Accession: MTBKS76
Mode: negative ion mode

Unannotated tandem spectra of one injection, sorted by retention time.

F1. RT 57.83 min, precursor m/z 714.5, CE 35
# m/z (Th), rel. int. [%]
697.1, 5
671.1, 15
667.4, 8
656.7, 6
645.6, 4
578.6, 6
453.2, 6
452.2, 22
280.3, 11
279.1, 100
277.3, 26
256.2, 5
255.3, 33

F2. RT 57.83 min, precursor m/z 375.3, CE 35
# m/z (Th), rel. int. [%]
375.3, 30
358.9, 9
356.0, 8
346.1, 15
341.3, 8
332.7, 21
331.8, 17
330.9, 100
330.0, 82
328.7, 57
318.8, 9
290.8, 9
288.8, 17
240.8, 11

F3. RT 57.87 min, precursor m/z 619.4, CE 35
# m/z (Th), rel. int. [%]
602.1, 38
599.5, 34
575.0, 100
573.8, 92
573.1, 33
563.3, 29
551.8, 45
550.9, 36
549.9, 56
545.1, 21
474.2, 29
465.0, 42
463.3, 21
399.2, 21

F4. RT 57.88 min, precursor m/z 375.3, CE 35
# m/z (Th), rel. int. [%]
332.8, 23
331.8, 22
330.8, 100
329.8, 38
328.9, 53
328.2, 11
316.9, 18
307.1, 11
306.0, 13
288.7, 14
239.0, 27
236.2, 16
233.2, 14
132.1, 10

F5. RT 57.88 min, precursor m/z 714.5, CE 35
# m/z (Th), rel. int. [%]
695.4, 5
671.0, 26
668.0, 5
666.5, 11
647.7, 5
528.2, 6
453.2, 5
452.3, 21
280.3, 19
279.2, 100
278.2, 15
277.2, 50
256.1, 8
255.3, 44

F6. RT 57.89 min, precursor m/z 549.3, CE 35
# m/z (Th), rel. int. [%]
529.2, 9
505.9, 7
504.7, 34
502.9, 11
502.1, 10
493.0, 5
482.3, 6
479.9, 13
464.6, 6
462.7, 9
460.0, 4
412.0, 7
219.0, 100
160.9, 5

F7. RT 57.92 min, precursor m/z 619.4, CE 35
# m/z (Th), rel. int. [%]
585.2, 27
575.5, 37
574.0, 81
573.2, 100
572.0, 43
560.9, 24
559.2, 58
551.7, 44
550.7, 55
549.7, 57
523.8, 20
484.0, 23
473.3, 31
337.0, 21

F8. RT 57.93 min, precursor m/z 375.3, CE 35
# m/z (Th), rel. int. [%]
375.4, 25
359.0, 9
357.9, 11
356.9, 13
332.8, 12
331.7, 23
330.8, 100
329.8, 64
328.6, 30
319.1, 11
307.8, 11
307.2, 13
291.0, 15
271.1, 11

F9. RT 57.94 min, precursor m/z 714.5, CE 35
# m/z (Th), rel. int. [%]
671.1, 22
476.2, 5
473.2, 9
459.1, 5
452.2, 22
280.2, 17
279.2, 100
278.3, 14
277.3, 41
255.1, 51

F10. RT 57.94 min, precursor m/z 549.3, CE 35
# m/z (Th), rel. int. [%]
531.3, 11
529.9, 6
505.0, 30
502.9, 25
502.2, 8
499.9, 5
481.8, 5
481.0, 8
479.9, 9
465.8, 9
464.6, 7
412.1, 5
219.0, 100
161.0, 7

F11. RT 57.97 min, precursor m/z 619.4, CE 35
# m/z (Th), rel. int. [%]
601.6, 11
599.4, 16
598.1, 14
575.0, 12
573.9, 43
573.2, 100
553.1, 11
551.6, 33
550.5, 47
540.1, 11
509.0, 11
483.5, 25
482.7, 26
444.9, 13

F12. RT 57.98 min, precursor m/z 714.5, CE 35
# m/z (Th), rel. int. [%]
671.0, 26
668.2, 10
667.1, 5
655.1, 5
478.1, 5
453.2, 4
452.2, 20
280.3, 12
279.2, 100
278.3, 10
277.3, 40
255.3, 43
